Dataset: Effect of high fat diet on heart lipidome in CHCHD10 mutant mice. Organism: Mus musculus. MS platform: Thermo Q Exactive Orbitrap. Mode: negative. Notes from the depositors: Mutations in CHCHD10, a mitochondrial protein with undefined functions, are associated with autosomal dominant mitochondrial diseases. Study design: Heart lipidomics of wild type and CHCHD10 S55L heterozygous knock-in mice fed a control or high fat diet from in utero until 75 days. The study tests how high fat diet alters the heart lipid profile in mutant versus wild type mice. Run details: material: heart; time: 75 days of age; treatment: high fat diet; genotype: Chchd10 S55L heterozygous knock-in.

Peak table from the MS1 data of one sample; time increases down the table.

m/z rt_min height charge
974.7368 21.63 4.7e4 -
872.6392 21.65 3.2e5 1
891.6861 21.65 1.7e5 1
936.6412 21.65 6.4e4 -
763.5074 21.65 5.4e4 -
1007.7328 21.67 2.7e5 1
911.6616 21.67 1.9e5 1
832.6459 21.67 1.5e5 1
910.6616 21.67 1.3e5 -
1001.7757 21.67 8.9e4 -
805.6703 21.67 7.4e4 1
903.7220 21.67 5.1e4 -
799.6650 21.69 5.6e5 1
214.9257 21.69 8.5e4 -
1125.8641 21.69 5.6e4 1
948.7185 21.69 5.1e4 -
1057.6359 21.69 5.0e4 1
995.6670 21.70 5.9e5 1
749.5886 21.70 3.3e5 1
989.6507 21.70 1.5e5 1
1004.6175 21.70 1.3e5 1
1147.7808 21.70 9.3e4 1
1139.8763 21.70 4.7e4 1
917.6509 21.72 3.2e5 1
1012.6568 21.72 2.6e5 1
943.6517 21.72 2.0e5 -
934.6397 21.72 1.7e5 1
1000.7711 21.72 1.5e5 -
1063.6556 21.72 1.3e5 1
1046.6302 21.72 9.3e4 1
1080.6427 21.72 8.8e4 1
1002.6281 21.72 8.2e4 1
777.6268 21.72 7.5e4 -
973.6721 21.72 6.9e4 1
960.6423 21.72 5.7e4 -
1007.6230 21.72 5.4e4 -
1068.7573 21.72 5.3e4 1
1072.7604 21.72 4.5e4 1
1002.7800 21.72 4.4e4 -
782.6077 21.74 4.2e5 1
